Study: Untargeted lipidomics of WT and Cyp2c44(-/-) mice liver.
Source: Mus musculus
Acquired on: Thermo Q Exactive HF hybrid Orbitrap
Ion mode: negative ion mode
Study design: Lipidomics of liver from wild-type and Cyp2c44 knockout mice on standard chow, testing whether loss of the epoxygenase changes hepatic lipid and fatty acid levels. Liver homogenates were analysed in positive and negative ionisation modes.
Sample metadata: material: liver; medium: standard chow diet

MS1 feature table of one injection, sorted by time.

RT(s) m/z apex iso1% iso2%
568 931.8664 2.6e5 59 -
568 664.6277 2.1e5 - -
568 1038.7872 1.6e5 - -
568 973.9169 1.6e5 - -
568 738.6634 1.6e5 - -
568 535.5464 1.6e5 - -
568 549.5626 1.2e5 - -
570 773.7762 1.2e6 52 -
570 980.7706 7.8e5 - -
570 859.8501 7.8e5 65 17
570 890.6868 6.8e5 - -
570 1433.9510 5.9e5 - -
570 857.8344 5.4e5 56 -
570 889.8620 5.2e5 67 -
570 775.7908 5.2e5 65 -
570 786.6385 4.3e5 - -
570 875.8441 4.2e5 74 -
570 1012.7731 4.0e5 57 -
570 748.6083 3.4e5 - -
570 1011.7654 3.3e5 - -
570 929.8937 2.8e5 62 -
570 735.4793 2.7e5 - -
570 901.8592 2.4e5 77 -
570 672.5886 2.3e5 - -
570 748.9871 2.0e5 - -
570 987.9372 1.6e5 - -
570 1407.9348 1.4e5 - -
570 845.8371 1.3e5 - -
570 851.5654 1.3e5 - -
570 957.9246 1.2e5 - -
570 885.8665 1.2e5 - -
570 955.9085 1.2e5 - -
570 621.6204 1.1e5 - -
571 634.6095 5.5e5 - -
571 871.8505 4.7e5 - -
571 710.4719 3.8e5 67 -
571 828.6509 3.6e5 - -
571 678.6418 3.5e5 - -
571 1369.9162 2.4e5 - -
571 1057.8022 2.3e5 - -
572 1041.7933 4.4e5 36 -
572 361.9915 4.1e5 - -
572 1447.7541 3.8e5 - -
572 362.2421 3.4e5 - -
572 1448.1802 3.4e5 88 -
572 887.7247 3.2e5 49 -
572 362.0059 2.0e5 - -
572 362.2567 1.7e5 - -
574 1524.9979 4.9e5 73 -
574 1048.2990 4.5e5 91 -
574 736.4868 3.4e5 95 -
575 682.6370 1.5e6 50 13
575 831.8181 1.3e6 51 18
575 1435.9675 1.1e6 97 -
575 720.6506 5.8e5 53 -
575 1410.9529 3.0e5 - -
575 652.6244 2.2e5 39 -
575 726.6644 1.9e5 49 -
575 817.7999 1.8e5 58 -
575 1032.8014 1.6e5 86 -
575 1548.0009 1.2e5 - -
577 684.6086 1.0e6 42 -
577 648.6257 8.8e5 - -
577 762.6232 6.9e5 - -
577 847.8097 6.7e5 60 24
577 845.8350 6.5e5 68 -
577 773.7753 4.1e5 48 -
577 899.8806 4.0e5 61 -
577 787.7910 3.7e5 58 24
577 799.7916 3.6e5 52 -
577 760.7640 2.6e5 37 -
577 1049.8043 2.5e5 72 -
577 635.6341 2.5e5 - -
577 1461.9804 2.2e5 101 -
577 915.8756 2.1e5 - -
577 931.9093 2.1e5 68 -
577 930.8920 2.0e5 - -
577 957.9243 1.8e5 63 -
577 943.9016 1.5e5 85 -
577 973.9138 1.5e5 80 -
577 988.9394 1.3e5 58 -
577 885.8650 1.3e5 - -
578 1397.9503 1.3e6 93 -
578 711.4783 2.7e5 81 -
578 666.6406 2.5e5 - -
578 917.8864 1.8e5 78 -
578 918.7173 1.1e5 - -
579 815.8232 6.1e5 60 -
579 737.4951 5.2e5 94 -
579 362.4952 3.2e5 42 -
579 1449.7675 3.0e5 77 -
579 1450.1956 2.9e5 89 39
579 362.7461 2.9e5 - -
579 1450.8149 2.1e5 - -
579 362.5097 1.7e5 42 -
579 362.7604 1.5e5 - -
580 1502.0064 7.9e5 70 -
580 901.8988 6.8e5 65 20
580 913.8973 6.0e5 66 -
580 915.9141 6.0e5 60 18
580 971.9406 3.6e5 78 -
580 1527.0177 3.2e5 53 25
580 649.6523 2.0e5 51 -
580 857.8348 1.8e5 61 -
580 927.9136 1.5e5 76 -
580 300.9645 1.2e5 - -
581 873.8667 1.1e6 62 20
581 1437.9838 8.1e5 90 41
581 1463.9976 7.0e5 84 -
581 1411.9677 3.6e5 90 -
581 691.6979 3.1e5 47 14
581 677.6819 2.7e5 50 -
581 577.5928 2.7e5 43 -
581 591.6088 1.8e5 53 -
581 830.8433 1.5e5 33 -
581 663.6666 1.3e5 - -
581 767.5443 1.3e5 - -
583 680.6568 3.0e5 - -
584 725.9970 3.3e5 - -
584 887.8838 1.9e5 71 -
584 841.8395 1.8e5 66 -
585 1399.9671 9.1e5 86 -
585 722.6679 5.5e5 50 23
585 1504.0237 4.3e5 82 41
585 889.8590 3.7e5 62 -
585 829.8399 2.3e5 - -
585 941.9296 2.1e5 64 -
585 959.9374 1.3e5 68 -
585 705.7135 1.3e5 48 -
585 973.9563 1.2e5 63 -
585 1373.9502 1.2e5 - -
585 363.2499 1.1e5 - -
586 857.8715 3.2e5 60 -
586 943.9464 3.0e5 57 22
586 619.6401 2.8e5 43 11
586 766.5407 2.6e5 - -
586 957.9619 2.3e5 65 -
586 955.9453 2.1e5 77 -
586 850.5626 1.8e5 54 -
586 826.5614 1.5e5 - -
586 803.5660 1.4e5 - -
586 886.5535 1.3e5 - -
586 1013.9909 1.2e5 71 -
588 762.5086 3.4e5 44 -
588 1466.0135 2.8e5 97 -
588 1441.0019 2.2e5 48 -
588 633.6559 2.1e5 52 -
588 1413.9831 1.7e5 88 41
588 820.7425 1.4e5 - -
589 916.9183 2.1e5 - -
590 1429.0019 9.5e5 46 19
590 713.4954 4.2e5 89 -
590 726.5028 3.1e5 87 -
590 739.5112 1.9e5 86 -
590 973.7524 1.5e5 - -
590 1177.8707 1.2e5 117 38
590 719.7294 1.1e5 - -
591 1401.9823 4.9e5 85 -
591 885.9024 4.5e5 68 23
591 947.7362 1.8e5 62 -
591 700.4875 1.2e5 98 -
594 661.6874 2.7e5 51 -
594 405.3017 2.3e5 31 -
594 957.9615 2.0e5 68 -
594 985.9933 1.1e5 73 -
594 733.7452 1.1e5 54 -
595 1403.9960 5.2e5 85 37
595 1002.8511 4.4e5 74 -
596 976.8349 2.8e5 70 27
596 701.4951 2.0e5 79 -
596 925.7515 1.2e5 64 -
598 949.7514 1.6e5 64 -
598 899.7364 1.3e5 - -
599 1095.9070 1.8e5 72 -
599 927.9495 1.7e5 73 30
600 928.8358 3.8e5 61 -
600 954.8509 2.6e5 68 -
600 990.8512 2.3e5 71 -
600 675.7027 1.7e5 49 -
602 1004.8664 3.4e5 73 25
602 902.8201 2.7e5 61 -
603 927.7670 1.3e5 66 -
604 901.7519 1.8e5 - -
604 1123.9379 1.1e5 74 -
607 956.8665 4.9e5 70 -
607 1097.9224 3.0e5 66 -
608 930.8512 1.3e6 67 26
608 904.8357 1.1e6 65 22
608 703.7344 2.2e5 54 16
608 717.7500 2.0e5 51 -
611 903.7673 1.5e5 61 -
611 944.8664 1.2e5 62 -
612 918.8512 2.7e5 62 23
614 958.8821 5.0e5 69 -
614 745.7818 2.0e5 63 -
615 932.8669 1.1e6 66 25
615 759.7972 1.6e5 52 15
618 946.8822 1.2e5 71 -
620 960.8982 3.4e5 62 24
620 787.8289 2.6e5 64 16
622 801.8447 1.7e5 62 19
628 829.8761 1.9e5 67 19
629 214.9695 3.8e5 - -
629 843.8918 1.5e5 66 24
629 202.9517 1.1e5 - -
633 871.9229 1.6e5 68 21
636 885.9390 1.1e5 65 21
637 887.5615 1.9e5 28 -
640 913.9700 1.2e5 65 24
645 762.5097 1.5e6 48 -
645 802.5622 1.4e6 49 -
645 850.5622 9.4e5 48 29
645 885.5517 9.0e5 53 -
645 790.5407 8.7e5 48 16
645 766.5407 7.7e5 48 17
645 804.5768 7.6e5 43 13
645 826.5623 7.4e5 48 -
645 830.5935 5.6e5 44 23
645 788.5244 4.3e5 49 -
645 854.5933 3.6e5 54 -
645 828.5761 3.4e5 43 -
645 738.5096 3.2e5 44 -
645 878.5935 3.1e5 54 22
645 742.5409 2.1e5 - -
645 714.5094 1.9e5 46 27
645 740.5241 1.4e5 - -
645 831.6617 1.3e5 - -
645 857.6767 1.1e5 54 -
645 876.5776 1.1e5 52 -
645 835.5340 1.1e5 - -
663 834.5305 1.9e5 - -
672 201.9764 1.1e5 - -
688 313.1669 1.2e5 - -
688 299.1875 1.1e5 - -
688 285.2078 1.1e5 - -
691 201.8026 2.0e5 - -
709 283.1922 2.9e5 - -
709 428.1888 1.1e5 - -
718 243.1605 1.1e5 - -
721 231.9321 5.8e5 - -
721 259.0828 1.2e5 - -
722 259.1191 3.2e5 13 -
722 231.0879 3.1e5 15 -
722 273.0986 3.1e5 13 -
722 273.1349 3.0e5 14 -
722 245.1035 2.9e5 12 -
722 255.0881 1.3e5 - -
722 275.1142 1.3e5 - -
722 243.0878 1.2e5 - -
722 299.1511 1.2e5 - -
722 261.0984 1.1e5 - -
725 248.9747 1.8e5 - -
730 306.9203 2.4e5 - -
730 374.9076 1.9e5 - -
730 442.8950 1.7e5 - -
730 238.9323 1.7e5 - -
730 510.8823 1.5e5 - -
730 578.8695 1.2e5 - -
730 526.8561 1.0e5 - -
733 384.9365 1.6e6 7 -
733 452.9238 1.2e6 8 -
733 520.9111 8.5e5 9 -
733 332.9230 7.5e5 - -
733 400.9102 7.3e5 - -
733 468.8975 7.1e5 - -
733 536.8852 6.1e5 - -
733 588.8983 5.8e5 9 -
733 604.8723 4.7e5 - -
733 264.9349 4.5e5 - -
733 672.8601 3.7e5 - -
733 656.8860 3.6e5 - -
733 740.8480 2.8e5 - -
733 724.8740 2.3e5 - -
733 808.8358 1.9e5 - -
733 484.8717 1.9e5 - -
733 552.8594 1.9e5 - -
733 620.8461 1.7e5 - -
733 416.8843 1.6e5 - -
733 688.8340 1.5e5 - -
733 792.8616 1.4e5 - -
733 756.8220 1.3e5 - -
733 876.8236 1.2e5 - -
733 348.8969 1.1e5 - -
734 375.1673 2.4e5 21 -
734 419.1937 2.4e5 22 -
734 403.1985 2.3e5 20 -
734 331.1410 2.3e5 16 -
734 361.1519 2.2e5 14 -
734 329.1618 2.2e5 - -
734 431.2296 1.7e5 21 -
734 315.1462 1.6e5 - -
734 433.2092 1.6e5 - -
734 417.1780 1.6e5 - -
734 461.2406 1.6e5 25 -
734 431.1933 1.5e5 - -
734 475.2194 1.5e5 - -
734 391.1989 1.4e5 - -
734 447.2249 1.4e5 - -
734 505.2667 1.4e5 24 -
734 377.2739 1.4e5 - -
734 387.1674 1.4e5 - -
734 489.2353 1.3e5 - -
734 445.2455 1.3e5 - -
734 489.2715 1.2e5 - -
734 459.2247 1.2e5 - -
734 275.1507 1.2e5 - -
734 333.1567 1.2e5 - -
734 415.1987 1.1e5 - -
734 433.2453 1.1e5 - -
734 445.2091 1.1e5 - -
734 533.2616 1.1e5 - -
734 329.1255 1.1e5 - -
734 419.2300 1.1e5 - -
734 519.2819 1.1e5 - -
734 449.2045 1.0e5 - -
735 317.1252 3.4e5 16 -
735 287.1144 2.3e5 - -
735 359.1724 1.9e5 21 -
735 387.2037 1.9e5 23 -
735 477.2353 1.8e5 24 -
735 389.1831 1.8e5 24 -
735 333.1205 1.6e5 - -
735 317.1615 1.6e5 - -
735 373.1879 1.6e5 - -
735 375.2036 1.5e5 - -
735 403.1622 1.4e5 - -
735 435.1885 1.4e5 - -
735 283.1195 1.4e5 - -
735 373.1517 1.3e5 - -
735 391.1627 1.3e5 - -
735 401.1828 1.3e5 - -
735 213.0386 1.2e5 - -
735 343.1409 1.2e5 - -
735 347.1723 1.2e5 - -
735 377.1830 1.2e5 - -
735 343.1772 1.1e5 - -
735 461.2042 1.1e5 - -
735 405.1783 1.1e5 - -
736 834.5309 2.8e5 52 -
736 345.1566 2.5e5 - -
736 303.1097 1.9e5 - -
736 299.1147 1.5e5 - -
736 810.5308 1.5e5 - -
736 347.1361 1.4e5 - -
736 417.2143 1.3e5 - -
736 242.9439 1.2e5 - -
736 357.1568 1.2e5 - -
736 313.1309 1.1e5 - -
738 301.1304 1.6e5 - -
738 447.1882 1.3e5 - -
753 501.1966 1.1e5 - -
754 291.0342 1.5e5 - -
771 400.1571 1.3e5 - -
771 443.1546 1.2e5 - -
780 426.1731 1.1e5 41 -
805 200.1198 1.2e5 - -
855 225.0133 2.0e5 - -
